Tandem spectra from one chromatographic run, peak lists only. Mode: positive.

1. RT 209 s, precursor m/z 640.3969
"640.4028","100"
"393.2399","43"
"282.1685","30"
"507.3207","24"
"333.2003","22"
"142.0874","21"
"395.2501","20"
"283.1701","20"
"331.1876","19"
"508.3368","18"

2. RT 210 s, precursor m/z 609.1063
"609.1083","100"
"410.0804","39"
"412.0752","23"
"376.1195","21"
"222.0203","17"
"411.0832","10"
"366.0927","9"
"377.1192","8"
"340.0374","5"
"413.0796","5"

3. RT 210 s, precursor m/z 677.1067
"677.1135","100"
"424.0947","26"
"641.1360","15"
"675.4003","15"
"425.0948","14"
"675.3492","13"
"426.0939","12"
"367.1730","10"
"275.1953","10"
"673.3759","9"

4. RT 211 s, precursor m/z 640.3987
"640.4048","100"
"333.2035","57"
"282.1701","40"
"394.2375","28"
"395.2542","25"
"280.1539","20"
"393.2370","17"
"168.1031","14"
"396.2517","12"
"252.1571","12"

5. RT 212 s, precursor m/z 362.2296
"164.1067","100"
"344.2202","92"
"162.0910","85"
"362.2297","54"
"180.1017","48"
"345.2236","38"
"163.0965","27"
"165.1157","27"
"360.2208","19"
"174.0943","17"

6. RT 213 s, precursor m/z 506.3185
"506.3232","100"
"393.2415","20"
"280.1537","12"
"196.0951","11"
"252.1584","11"
"308.1490","11"
"282.1714","11"
"309.1817","10"
"422.2642","10"
"367.1751","9"

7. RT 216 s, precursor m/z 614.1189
"611.1154","100"
"612.1156","39"
"376.1187","30"
"412.0780","23"
"222.0202","17"
"612.4110","9"
"614.1215","9"
"575.1500","9"
"377.1232","7"
"368.0899","5"

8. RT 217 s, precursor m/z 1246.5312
"609.1101","100"
"611.1113","54"
"610.1140","35"
"613.1176","19"
"612.1151","17"
"614.1187","6"
"612.4086","5"
"658.4148","4"
"659.4200","4"
"615.1089","3"

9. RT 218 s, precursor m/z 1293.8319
"658.4164","100"
"659.4172","46"
"660.4230","13"
"574.3607","9"
"575.3629","5"
"661.4298","4"
"462.3136","2"
"640.3962","2"
"656.3901","2"
"673.3911","2"

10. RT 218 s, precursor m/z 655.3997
"574.3569","100"
"575.3604","24"
"640.3994","9"
"348.2252","7"
"655.4095","6"
"333.2020","4"
"328.6847","4"
"492.3449","4"
"461.3115","3"
"235.1417","3"

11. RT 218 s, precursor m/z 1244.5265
"609.1082","100"
"611.1112","54"
"610.1122","26"
"612.1144","23"
"612.4120","19"
"658.4093","11"
"614.4267","8"
"613.1153","6"
"659.4233","6"
"613.4267","5"

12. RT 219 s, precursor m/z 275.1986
"275.2004","100"
"107.0868","15"
"133.1021","12"
"139.1109","10"
"147.1403","9"
"187.1464","9"
"105.0679","9"
"163.1112","9"
"235.1661","9"
"157.1001","9"

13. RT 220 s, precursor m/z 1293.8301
"658.4135","100"
"659.4170","46"
"660.4223","25"
"645.0837","17"
"609.1066","15"
"647.0866","15"
"649.0719","11"
"640.4124","9"
"614.1238","8"
"645.3931","8"

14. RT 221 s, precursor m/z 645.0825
"645.0887","100"
"642.4194","32"
"410.0793","30"
"333.2040","20"
"609.1089","20"
"643.4202","17"
"222.0186","8"
"611.1081","6"
"334.2041","6"
"411.0845","6"

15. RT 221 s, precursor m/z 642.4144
"642.4195","100"
"410.0798","79"
"609.1079","68"
"640.4023","48"
"333.2017","26"
"222.0175","20"
"412.0764","20"
"610.1104","16"
"565.1196","16"
"366.0883","15"

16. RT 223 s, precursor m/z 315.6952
"315.6977","100"
"287.1611","13"
"280.1585","13"
"276.2019","12"
"313.2119","12"
"162.9762","11"
"240.9886","10"
"249.1526","10"
"277.2131","10"
"251.1385","10"

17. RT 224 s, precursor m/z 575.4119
"575.4172","100"
"349.2511","33"
"350.2459","31"
"378.1348","28"
"250.1788","17"
"462.3293","16"
"222.0198","15"
"183.0341","12"
"239.1163","11"
"342.1438","11"

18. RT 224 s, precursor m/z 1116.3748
"645.0872","100"
"647.0847","80"
"609.1097","41"
"646.0882","34"
"648.0894","18"
"611.1126","16"
"649.0808","15"
"610.1168","14"
"642.4221","7"
"494.2910","5"

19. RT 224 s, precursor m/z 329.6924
"275.2013","100"
"329.6955","100"
"276.2076","30"
"147.1178","24"
"128.1180","22"
"178.0820","21"
"293.1624","18"
"313.1755","18"
"272.1210","18"
"229.2004","18"

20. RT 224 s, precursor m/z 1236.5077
"645.0876","100"
"647.0842","81"
"646.0897","26"
"609.1090","21"
"648.0845","20"
"649.0816","18"
"614.4268","17"
"610.1099","8"
"611.1088","8"
"612.1019","5"

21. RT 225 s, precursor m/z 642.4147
"410.0796","100"
"642.4175","69"
"609.1107","59"
"222.0200","21"
"411.0827","16"
"565.1194","12"
"366.0889","12"
"610.1133","12"
"611.1102","11"
"412.0793","10"

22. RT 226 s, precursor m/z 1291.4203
"645.0861","100"
"647.0831","94"
"648.0858","38"
"649.0798","37"
"609.1049","34"
"646.0905","33"
"668.3355","24"
"658.4279","19"
"610.1088","15"
"667.3334","13"

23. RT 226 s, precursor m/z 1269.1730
"645.0870","100"
"647.0829","92"
"648.0881","41"
"646.0898","37"
"649.0828","25"
"611.1050","19"
"609.1093","15"
"650.0803","9"
"610.1146","7"
"614.4379","5"

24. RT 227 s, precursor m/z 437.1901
"437.1949","100"
"406.2079","51"
"329.6993","21"
"144.0809","16"
"182.0610","12"
"161.1040","11"
"356.1658","11"
"222.0681","10"
"316.2000","9"
"374.1731","9"

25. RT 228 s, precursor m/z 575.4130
"575.4159","100"
"250.1796","45"
"196.1332","17"
"251.1847","16"
"462.3323","12"
"349.2471","7"
"363.2648","5"
"463.3352","5"
"350.2504","5"
"222.1869","4"

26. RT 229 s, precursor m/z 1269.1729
"645.0878","100"
"647.0853","86"
"646.0901","37"
"648.0854","25"
"649.0832","20"
"609.1102","18"
"610.1154","7"
"611.1077","7"
"650.0858","5"
"612.1071","3"

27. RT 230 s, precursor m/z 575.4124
"575.4171","100"
"250.1802","41"
"196.1345","14"
"222.1848","14"
"251.1842","8"
"462.3297","7"
"363.2677","6"
"252.1881","4"
"197.1358","4"
"573.4056","4"

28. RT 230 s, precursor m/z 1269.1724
"645.0865","100"
"647.0839","95"
"646.0900","30"
"648.0884","29"
"649.0807","18"
"609.1081","16"
"611.1071","14"
"650.0803","8"
"610.1124","7"
"614.4280","4"

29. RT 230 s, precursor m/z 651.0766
"649.0815","100"
"648.0850","75"
"412.0772","47"
"647.0875","36"
"413.0797","29"
"611.1077","27"
"612.1097","19"
"222.0191","19"
"410.0785","18"
"411.0811","17"

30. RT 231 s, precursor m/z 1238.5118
"645.0873","100"
"647.0851","79"
"646.0892","28"
"648.0855","20"
"609.1085","18"
"649.0822","18"
"614.4253","14"
"611.1076","10"
"650.0846","7"
"610.1121","6"

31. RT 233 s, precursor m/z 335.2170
"335.2204","100"
"333.2038","14"
"328.6872","2"
"317.2061","1"
"63.9903","1"
"265.1316","1"
"295.2909","1"
"320.1440","1"
"169.1001","1"
"289.9228","1"

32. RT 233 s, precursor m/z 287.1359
"287.1389","100"
"109.1004","17"
"211.0104","14"
"124.0114","11"
"269.2203","11"
"179.1378","10"
"265.1089","10"
"141.0233","10"
"226.9448","10"
"185.0156","10"

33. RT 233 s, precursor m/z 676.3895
"630.3942","100"
"676.3961","44"
"631.3926","41"
"672.4272","18"
"250.1808","16"
"425.2000","16"
"674.4052","16"
"673.3928","16"
"315.6961","16"
"359.2100","15"

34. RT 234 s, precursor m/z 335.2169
"335.2203","100"
"333.2029","19"
"317.2080","1"
"328.6838","1"
"221.1129","1"
"205.1202","1"
"149.0948","1"
"278.2178","1"
"133.1014","1"
"319.2207","1"

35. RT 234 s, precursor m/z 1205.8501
"614.4243","100"
"615.4296","48"
"616.4301","12"
"613.1215","4"
"611.1182","3"
"609.1100","3"
"612.1208","3"
"610.1146","3"
"614.6022","2"
"576.4084","2"

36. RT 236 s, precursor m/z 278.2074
"278.2076","100"
"257.0894","10"
"222.0667","8"
"187.0320","8"
"234.9585","8"
"178.1695","8"
"202.1583","8"
"247.1705","8"
"253.1133","8"
"213.1024","7"

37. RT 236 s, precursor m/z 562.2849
"562.2880","100"
"345.1093","9"
"529.4979","9"
"359.1569","9"
"386.0686","9"
"435.6768","9"
"317.2059","9"
"333.1592","9"
"376.1585","8"
"352.2213","8"

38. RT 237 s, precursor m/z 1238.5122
"645.0867","100"
"647.0826","72"
"646.0914","33"
"648.0848","24"
"609.1088","21"
"614.4244","16"
"649.0806","16"
"615.4233","15"
"610.1087","8"
"613.1034","8"

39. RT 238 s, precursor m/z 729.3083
"729.3132","100"
"531.2811","22"
"564.2678","12"
"649.3235","9"
"361.1412","8"
"650.3143","8"
"347.1602","7"
"565.2662","7"
"275.1252","7"
"607.2869","7"

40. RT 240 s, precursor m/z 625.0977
"182.0261","100"
"625.1014","83"
"623.1033","70"
"200.0381","46"
"197.1627","20"
"250.1770","19"
"315.6992","18"
"164.0167","17"
"268.1879","15"
"278.2121","15"

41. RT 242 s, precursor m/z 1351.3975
"647.0834","100"
"645.0875","84"
"729.3127","47"
"646.0867","28"
"649.0743","24"
"648.0853","23"
"730.3188","23"
"609.1097","12"
"611.1042","12"
"610.1190","9"

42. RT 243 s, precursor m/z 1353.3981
"647.0802","100"
"645.0847","82"
"646.0910","42"
"649.0807","40"
"729.3091","36"
"648.0800","31"
"609.1085","15"
"730.3118","15"
"731.3112","15"
"610.1032","13"

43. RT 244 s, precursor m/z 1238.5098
"647.0827","100"
"645.0885","72"
"646.0828","36"
"648.0735","20"
"609.1058","19"
"648.1031","14"
"649.0873","14"
"611.1068","13"
"280.1363","13"
"752.9073","13"

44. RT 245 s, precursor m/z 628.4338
"628.4395","100"
"625.1050","38"
"426.0697","25"
"233.1502","17"
"315.6939","17"
"626.1061","15"
"626.2654","15"
"357.2012","14"
"186.1338","13"
"351.1997","13"

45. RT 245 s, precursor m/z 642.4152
"614.4236","100"
"609.1091","92"
"410.0794","90"
"615.4269","46"
"642.4205","37"
"333.1376","26"
"222.0198","26"
"308.0419","21"
"366.0905","21"
"610.1166","19"

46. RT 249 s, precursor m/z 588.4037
"250.1802","100"
"236.1638","46"
"588.4106","45"
"349.2484","38"
"363.2628","31"
"462.3305","27"
"575.4147","26"
"208.1698","17"
"251.1798","16"
"347.2327","11"

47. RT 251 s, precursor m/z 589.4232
"236.1644","100"
"349.2482","63"
"250.1815","56"
"462.3354","43"
"363.2661","38"
"575.4199","29"
"208.1700","19"
"350.2514","18"
"251.1831","16"
"237.1682","15"

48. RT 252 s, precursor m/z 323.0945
"321.0993","100"
"285.1234","78"
"323.0970","65"
"321.2039","54"
"287.1223","20"
"286.1284","9"
"252.1163","8"
"288.1188","7"
"288.0871","6"
"304.2250","6"

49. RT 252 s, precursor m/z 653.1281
"651.3354","100"
"264.0326","99"
"376.1226","95"
"651.1221","78"
"418.1240","58"
"377.1261","53"
"413.0794","45"
"565.2628","44"
"321.6917","42"
"291.1554","40"

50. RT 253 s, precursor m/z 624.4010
"323.0936","100"
"379.2687","72"
"182.0267","59"
"321.0979","58"
"325.0996","40"
"456.3257","36"
"380.2711","35"
"448.2805","34"
"200.0400","33"
"285.1258","32"

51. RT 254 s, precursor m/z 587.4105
"248.1670","100"
"587.4167","68"
"236.1621","52"
"349.2462","38"
"196.1301","37"
"462.3323","33"
"361.2442","32"
"135.0799","31"
"250.1775","25"
"321.6985","24"

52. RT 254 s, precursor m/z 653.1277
"653.1320","100"
"651.3364","76"
"651.1226","32"
"376.1193","20"
"264.0311","15"
"565.2596","14"
"332.1302","10"
"623.3287","9"
"355.0597","8"
"377.1210","7"

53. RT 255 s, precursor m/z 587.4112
"248.1645","100"
"587.4150","88"
"220.1679","55"
"196.1332","45"
"135.0810","37"
"349.2494","34"
"361.2457","30"
"250.1760","16"
"236.1626","14"
"249.1745","14"

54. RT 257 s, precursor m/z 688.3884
"642.3887","100"
"643.3911","40"
"688.3952","40"
"321.1045","11"
"644.3966","10"
"330.6995","9"
"660.4020","8"
"323.0995","7"
"282.1539","7"
"359.8369","6"

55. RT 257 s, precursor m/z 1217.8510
"614.4243","100"
"626.4236","84"
"627.4270","39"
"615.4268","38"
"628.4311","11"
"616.4326","7"
"629.4380","3"
"617.4305","3"
"611.4403","2"
"615.8811","2"

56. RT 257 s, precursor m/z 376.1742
"376.1788","100"
"340.2000","46"
"321.7016","42"
"330.7027","30"
"342.2006","24"
"281.1093","14"
"331.2021","12"
"283.1129","9"
"135.0780","9"
"374.2412","8"

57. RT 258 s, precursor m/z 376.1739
"376.1773","100"
"340.2040","46"
"322.2005","28"
"281.1080","24"
"321.6984","23"
"342.1960","22"
"322.7017","15"
"341.2024","13"
"214.1064","12"
"241.1056","10"

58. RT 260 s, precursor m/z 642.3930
"642.3996","100"
"586.3927","15"
"378.1725","14"
"612.4038","14"
"344.1936","13"
"322.1945","13"
"313.7143","12"
"640.3293","12"
"135.0778","11"
"613.4028","11"

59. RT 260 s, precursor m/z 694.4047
"626.4223","100"
"627.4255","40"
"628.4294","13"
"629.4382","5"
"648.4023","5"
"674.4038","4"
"682.3741","4"
"658.3419","4"
"649.4198","4"
"330.7133","3"

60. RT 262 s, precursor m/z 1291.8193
"688.3951","100"
"642.3883","80"
"626.4253","65"
"689.3993","40"
"643.3900","29"
"627.4263","25"
"690.4035","15"
"694.4069","15"
"644.3940","12"
"691.3956","9"

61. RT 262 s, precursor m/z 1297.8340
"626.4234","100"
"694.4107","39"
"627.4290","37"
"695.4113","21"
"697.4136","16"
"689.3985","14"
"642.3904","13"
"628.4272","12"
"688.3923","9"
"698.4141","8"

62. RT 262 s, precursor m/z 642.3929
"642.3972","100"
"623.4347","10"
"283.1054","8"
"166.0373","7"
"369.0106","7"
"612.4005","7"
"371.1084","6"
"302.1664","6"
"314.7195","6"
"182.1119","5"

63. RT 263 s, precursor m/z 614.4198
"614.4236","100"
"314.2086","16"
"313.7112","12"
"612.8610","12"
"612.3409","11"
"321.6999","10"
"322.7379","10"
"250.1935","9"
"314.7160","8"
"604.8439","8"

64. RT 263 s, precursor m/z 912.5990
"642.3873","100"
"643.3943","61"
"626.4257","33"
"612.8624","17"
"623.4175","17"
"323.2171","16"
"313.7035","13"
"617.4279","13"
"213.0155","13"
"615.4276","13"

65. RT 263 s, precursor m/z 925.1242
"623.4172","100"
"623.9177","66"
"922.0105","31"
"624.4181","25"
"624.9225","13"
"923.0082","9"
"321.6994","6"
"626.4287","6"
"330.7029","5"
"625.9141","5"

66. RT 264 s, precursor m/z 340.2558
"321.6992","100"
"330.7039","51"
"322.2001","40"
"331.2054","23"
"322.7021","6"
"331.7049","3"
"323.2005","2"
"314.7055","2"
"340.2569","2"
"321.7584","2"

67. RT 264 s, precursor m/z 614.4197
"614.4240","100"
"315.7032","12"
"366.2457","8"
"91.0621","8"
"313.7117","8"
"247.1433","8"
"152.1182","7"
"323.7146","7"
"460.7892","7"
"315.1963","6"

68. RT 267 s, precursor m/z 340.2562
"321.6986","100"
"330.7036","59"
"322.1989","36"
"331.2031","27"
"322.7003","10"
"321.7650","4"
"331.7065","4"
"337.7077","3"
"315.7014","3"
"213.1248","3"

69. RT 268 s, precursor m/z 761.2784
"761.2866","100"
"626.4232","29"
"649.3154","19"
"627.4240","14"
"650.3164","12"
"681.2856","11"
"759.3431","10"
"353.2867","8"
"420.2072","8"
"620.9531","8"

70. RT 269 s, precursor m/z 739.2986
"739.3038","100"
"284.1503","39"
"170.0791","22"
"353.1689","19"
"357.1455","15"
"437.1397","12"
"628.3564","12"
"480.2676","11"
"659.3144","11"
"97.0662","10"

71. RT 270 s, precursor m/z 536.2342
"536.2347","100"
"533.2822","14"
"156.0357","13"
"306.0981","12"
"534.2659","12"
"408.6858","12"
"387.1782","12"
"173.0982","11"
"388.2537","11"
"317.6598","11"

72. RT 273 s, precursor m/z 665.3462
"665.3513","100"
"182.0256","11"
"579.2836","9"
"496.2765","6"
"200.0345","6"
"663.3384","5"
"483.2390","5"
"661.4299","5"
"470.7570","5"
"621.3527","5"

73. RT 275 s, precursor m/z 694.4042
"691.0895","100"
"626.4228","60"
"692.0931","55"
"627.4263","41"
"653.1162","34"
"264.0298","29"
"412.0778","22"
"628.4365","21"
"690.0984","18"
"689.1122","18"

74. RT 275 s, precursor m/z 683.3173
"410.0808","100"
"651.1194","70"
"264.0301","56"
"452.0858","26"
"411.0829","23"
"652.1259","20"
"607.1289","18"
"366.0793","14"
"683.3275","11"
"681.2937","10"

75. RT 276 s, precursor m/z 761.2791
"761.2868","100"
"649.3173","29"
"650.3189","16"
"626.4243","12"
"681.2892","11"
"484.2406","8"
"682.2869","8"
"593.2579","6"
"594.2616","6"
"295.1410","6"

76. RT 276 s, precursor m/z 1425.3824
"687.0966","100"
"689.0964","92"
"688.1025","40"
"651.1152","38"
"652.1251","24"
"691.0967","24"
"690.0961","22"
"761.2814","21"
"692.0869","19"
"653.1112","17"

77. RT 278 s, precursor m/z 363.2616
"363.2641","100"
"250.1797","96"
"323.2076","27"
"322.7060","26"
"361.2410","16"
"249.1648","13"
"251.1816","11"
"222.1823","7"
"220.1690","7"
"221.1718","6"

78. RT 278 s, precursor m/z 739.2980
"739.3038","100"
"353.1703","58"
"284.1489","40"
"357.1458","22"
"170.0807","19"
"628.3361","17"
"142.0850","15"
"437.1379","14"
"627.3365","12"
"465.1332","11"

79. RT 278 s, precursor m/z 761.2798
"761.2865","100"
"649.3223","36"
"628.4412","25"
"650.3182","14"
"644.3992","14"
"758.4095","12"
"322.7033","10"
"629.4420","9"
"682.3006","9"
"530.2486","9"

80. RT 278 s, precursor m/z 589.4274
"589.4315","100"
"250.1801","72"
"363.2622","41"
"248.1620","20"
"587.4194","19"
"476.3445","18"
"251.1830","16"
"196.1304","13"
"349.2504","10"
"236.1669","7"

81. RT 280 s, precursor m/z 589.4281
"589.4330","100"
"250.1807","93"
"363.2638","27"
"251.1831","24"
"196.1342","14"
"364.2643","11"
"476.3496","11"
"222.1852","9"
"587.4153","9"
"236.1653","7"

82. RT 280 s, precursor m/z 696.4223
"628.4407","100"
"629.4435","44"
"630.4465","16"
"650.4183","10"
"651.4295","5"
"647.4156","4"
"648.3849","4"
"644.4134","4"
"693.3185","4"
"235.1480","3"

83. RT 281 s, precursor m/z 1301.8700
"628.4412","100"
"696.4301","49"
"629.4428","44"
"697.4316","28"
"691.4164","14"
"645.4094","13"
"630.4487","11"
"650.4238","10"
"644.4061","10"
"691.0958","8"

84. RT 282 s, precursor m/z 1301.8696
"628.4408","100"
"696.4280","35"
"629.4442","34"
"697.4329","16"
"690.4135","9"
"691.4125","9"
"645.4092","9"
"644.4022","8"
"630.4431","7"
"650.4218","6"

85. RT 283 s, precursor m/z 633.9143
"630.4467","100"
"631.4483","40"
"330.6935","12"
"629.4450","11"
"633.9183","8"
"331.1934","6"
"250.1794","2"
"331.6946","2"
"630.5836","2"
"273.1626","1"

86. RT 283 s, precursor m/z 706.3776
"660.3786","100"
"661.3810","43"
"662.3871","26"
"617.3776","22"
"448.2244","19"
"390.1879","17"
"561.3102","15"
"706.3834","15"
"658.3689","14"
"429.2155","14"

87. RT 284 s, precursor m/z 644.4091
"644.4141","100"
"614.4274","14"
"142.0909","9"
"322.7064","8"
"284.1521","6"
"170.0810","6"
"346.6894","5"
"250.1837","5"
"618.4111","5"
"316.7061","5"

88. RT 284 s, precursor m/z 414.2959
"414.2994","100"
"117.0687","22"
"138.0963","18"
"312.2409","16"
"129.0706","15"
"339.2298","14"
"197.1392","13"
"311.2360","12"
"293.2249","12"
"344.2560","12"

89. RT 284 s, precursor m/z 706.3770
"660.3774","100"
"661.3748","51"
"662.3842","19"
"547.2900","17"
"561.3062","10"
"565.3096","8"
"658.3775","7"
"490.2453","7"
"192.2137","7"
"253.0950","6"

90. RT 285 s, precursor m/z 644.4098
"644.4151","100"
"614.4131","10"
"315.7053","9"
"615.3567","9"
"316.2075","8"
"284.1487","6"
"338.7099","5"
"338.2050","5"
"323.7212","5"
"152.0664","5"

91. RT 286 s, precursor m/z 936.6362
"633.4182","100"
"633.9214","88"
"330.6938","79"
"634.4197","47"
"250.1807","38"
"331.1927","37"
"660.3755","33"
"363.2652","23"
"634.9247","22"
"331.6913","16"

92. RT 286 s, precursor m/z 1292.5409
"690.4109","100"
"644.4053","79"
"691.4125","34"
"645.4069","24"
"687.0974","18"
"689.0896","18"
"651.1212","11"
"688.1011","10"
"692.4109","9"
"646.4117","9"

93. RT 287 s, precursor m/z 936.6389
"633.4172","100"
"330.6918","99"
"633.9195","94"
"634.4232","56"
"331.1938","51"
"250.1799","26"
"363.2636","24"
"660.3726","23"
"331.6955","20"
"329.6938","18"

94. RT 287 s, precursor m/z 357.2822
"142.0857","100"
"227.1775","30"
"114.0923","24"
"244.1965","23"
"340.2657","19"
"255.1673","16"
"338.1800","13"
"357.2843","11"
"325.7263","11"
"341.2697","11"

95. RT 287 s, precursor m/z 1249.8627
"644.4151","100"
"645.4182","35"
"628.4395","26"
"646.4134","21"
"640.4382","12"
"641.4401","10"
"632.8975","9"
"614.4211","9"
"641.9405","8"
"647.4166","8"

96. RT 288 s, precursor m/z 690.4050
"644.4062","100"
"690.4122","73"
"645.4070","39"
"687.0995","16"
"264.0306","12"
"651.1185","11"
"688.1013","9"
"653.1180","9"
"646.4036","8"
"410.0797","6"

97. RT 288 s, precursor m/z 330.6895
"330.6928","100"
"178.0887","12"
"295.1324","8"
"322.1946","8"
"202.1019","7"
"252.1329","6"
"175.1122","6"
"197.1330","6"
"310.6656","6"
"113.9632","6"

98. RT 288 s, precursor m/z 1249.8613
"644.4149","100"
"645.4164","56"
"628.4379","39"
"629.4416","22"
"646.4123","21"
"315.7100","16"
"641.4412","14"
"640.4425","14"
"250.1763","8"
"614.4297","7"

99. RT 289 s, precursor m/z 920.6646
"617.4457","100"
"617.9445","74"
"314.7183","46"
"618.4440","39"
"625.4316","28"
"618.9446","27"
"315.7199","26"
"628.4350","23"
"315.2210","22"
"619.4327","16"

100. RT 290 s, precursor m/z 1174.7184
"569.2762","100"
"628.4407","57"
"570.2783","33"
"629.4460","21"
"571.2761","10"
"630.4400","8"
"572.2836","4"
"625.4433","4"
"631.4317","3"
"462.0713","2"

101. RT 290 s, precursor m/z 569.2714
"569.2789","100"
"323.2076","8"
"489.2330","8"
"322.7046","8"
"387.2505","8"
"185.0940","8"
"285.1749","7"
"231.1460","7"
"249.1588","7"
"303.1182","7"

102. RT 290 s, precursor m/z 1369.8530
"628.4417","100"
"764.4153","31"
"629.4422","29"
"765.4197","11"
"713.3984","9"
"761.2794","9"
"630.4511","8"
"714.3956","7"
"644.3967","7"
"758.3918","7"

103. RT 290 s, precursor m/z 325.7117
"323.2078","100"
"323.7088","35"
"322.7068","26"
"325.7145","13"
"196.1342","4"
"294.1678","4"
"315.7186","3"
"220.1286","3"
"288.6828","3"
"302.1835","3"

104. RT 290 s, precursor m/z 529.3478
"322.7057","100"
"323.2087","41"
"529.3548","35"
"323.7098","11"
"280.1651","7"
"324.6951","6"
"267.1703","6"
"277.1501","5"
"344.2265","5"
"325.2021","5"

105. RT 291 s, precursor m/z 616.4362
"616.4418","100"
"248.1660","16"
"314.7175","14"
"220.1679","9"
"361.2495","9"
"458.3337","6"
"614.4273","6"
"365.2509","6"
"322.7119","6"
"601.4393","5"

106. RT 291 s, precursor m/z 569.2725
"569.2771","100"
"322.7010","12"
"404.1556","6"
"330.6834","5"
"319.1622","5"
"442.1812","5"
"322.1233","4"
"405.2097","4"
"460.7935","4"
"357.2817","4"

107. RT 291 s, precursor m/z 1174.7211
"569.2765","100"
"628.4410","59"
"570.2787","29"
"629.4412","25"
"571.2772","11"
"630.4489","7"
"572.2792","4"
"625.9294","3"
"644.4041","3"
"628.5419","2"

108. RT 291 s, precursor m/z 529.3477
"322.7073","100"
"323.2083","35"
"323.7065","19"
"196.1338","7"
"275.1661","6"
"175.1150","6"
"265.1544","5"
"343.2085","5"
"519.2003","5"
"411.2206","5"

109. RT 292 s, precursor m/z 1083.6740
"628.4384","100"
"629.4434","55"
"478.2318","42"
"480.2311","28"
"479.2364","23"
"630.4426","7"
"628.5342","7"
"626.4171","6"
"625.9366","6"
"356.1842","4"

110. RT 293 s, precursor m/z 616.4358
"616.4407","100"
"322.7113","10"
"248.1659","10"
"314.7177","7"
"316.7093","6"
"315.2151","5"
"375.2690","5"
"365.2525","4"
"220.1689","4"
"458.3317","4"

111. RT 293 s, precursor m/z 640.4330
"640.4396","100"
"363.2616","19"
"250.1802","16"
"614.4286","15"
"339.2154","11"
"284.1469","9"
"629.4421","8"
"395.2894","8"
"210.1585","8"
"335.1895","8"

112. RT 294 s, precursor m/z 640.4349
"640.4417","100"
"569.2858","8"
"334.6975","6"
"264.1600","6"
"336.7086","6"
"570.2741","6"
"322.7072","5"
"339.2173","5"
"250.1791","5"
"637.4029","4"

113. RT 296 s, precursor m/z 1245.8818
"628.4373","100"
"640.4409","80"
"629.4437","42"
"641.4471","39"
"644.4193","21"
"642.4471","18"
"569.2789","11"
"645.4249","10"
"630.4527","7"
"640.5138","6"

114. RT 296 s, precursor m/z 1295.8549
"644.4086","100"
"690.4113","94"
"628.4391","73"
"689.0999","41"
"691.4189","39"
"645.4098","35"
"696.4280","32"
"687.0923","30"
"629.4427","28"
"692.4180","19"

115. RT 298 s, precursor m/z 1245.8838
"640.4412","100"
"628.4403","93"
"629.4451","53"
"641.4421","37"
"644.4146","33"
"642.4291","16"
"630.4399","15"
"569.2729","9"
"574.4187","6"
"638.4614","6"

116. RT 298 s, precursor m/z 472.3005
"250.1785","100"
"322.7061","68"
"222.1835","62"
"323.2109","60"
"363.2566","33"
"248.1674","31"
"225.1230","25"
"324.7217","25"
"472.2996","24"
"320.2084","21"

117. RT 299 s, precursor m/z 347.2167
"347.2199","100"
"328.7202","12"
"345.2037","11"
"302.1282","9"
"337.7106","8"
"338.7180","6"
"293.1268","6"
"273.0540","6"
"344.2265","6"
"230.0974","6"

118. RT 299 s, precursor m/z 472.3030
"250.1798","100"
"322.7031","38"
"363.2603","34"
"154.0855","31"
"196.1337","22"
"261.1160","20"
"248.1628","19"
"470.2392","19"
"323.2035","18"
"143.0891","18"

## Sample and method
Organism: Cyanobacteria
Instrument: maXis
Preparation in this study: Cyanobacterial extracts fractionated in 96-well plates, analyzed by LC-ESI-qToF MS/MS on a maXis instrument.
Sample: method: LC-ESI-qToF MS/MS, maXis
Study: Cyanobacteria
MassIVE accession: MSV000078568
